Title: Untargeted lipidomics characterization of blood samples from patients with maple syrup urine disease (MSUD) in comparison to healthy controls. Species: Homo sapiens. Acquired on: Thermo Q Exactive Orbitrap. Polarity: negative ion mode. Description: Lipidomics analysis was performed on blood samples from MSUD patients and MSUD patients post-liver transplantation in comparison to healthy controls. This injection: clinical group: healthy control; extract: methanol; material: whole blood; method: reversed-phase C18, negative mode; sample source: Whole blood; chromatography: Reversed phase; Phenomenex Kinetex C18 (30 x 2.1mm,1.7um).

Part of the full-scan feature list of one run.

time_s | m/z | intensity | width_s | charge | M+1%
3 | 212.1402 | 7.0e3 | 3 | - | -
3 | 131.0895 | 8.6e3 | 8 | - | -
3 | 195.0882 | 6.8e3 | 3 | - | -
5 | 133.0589 | 8.6e3 | 7 | - | -
5 | 225.1357 | 7.0e3 | 2 | - | -
5 | 256.1304 | 6.4e3 | 5 | - | -
5 | 242.1046 | 9.4e3 | 7 | - | -
5 | 278.1513 | 8.9e3 | 3 | - | -
5 | 299.2593 | 7.6e3 | 3 | - | -
5 | 293.1623 | 7.8e3 | 2 | - | -
6 | 135.0664 | 8.6e3 | 8 | - | -
6 | 172.0508 | 7.6e3 | 4 | - | -
6 | 170.0716 | 6.2e3 | 3 | - | -
6 | 282.2442 | 7.0e3 | 4 | - | -
6 | 213.0882 | 8.5e3 | 3 | - | -
7 | 198.0960 | 8.7e3 | 5 | - | -
7 | 248.0800 | 7.4e3 | 4 | - | -
7 | 226.1448 | 7.1e3 | 3 | - | -
7 | 135.0188 | 6.8e3 | 3 | - | -
7 | 187.1081 | 8.7e3 | 6 | - | -
7 | 225.1494 | 6.5e3 | 3 | - | -
7 | 132.8666 | 6.4e3 | 3 | - | -
8 | 200.0824 | 7.4e3 | 5 | - | -
8 | 215.1286 | 8.4e3 | 7 | - | -
8 | 174.9333 | 7.8e3 | 4 | - | -
8 | 303.1459 | 7.3e3 | 8 | - | -
8 | 214.0983 | 8.0e3 | 3 | - | -
9 | 172.1416 | 8.0e3 | 7 | - | -
9 | 309.2804 | 7.5e3 | 2 | - | -
13 | 130.0610 | 1.7e5 | 5 | - | -
13 | 127.0501 | 1.6e5 | 4 | - | -
13 | 163.0604 | 1.2e5 | 5 | - | -
16 | 230.9233 | 1.8e5 | 6 | - | -
16 | 482.9737 | 1.4e5 | 6 | - | -
16 | 434.9235 | 1.3e5 | 7 | - | -
16 | 486.8342 | 1.3e5 | 5 | - | -
16 | 340.8644 | 1.2e5 | 7 | - | -
17 | 540.9698 | 2.1e5 | 5 | - | -
17 | 466.8702 | 2.0e5 | 5 | - | -
17 | 632.8176 | 1.9e5 | 5 | - | -
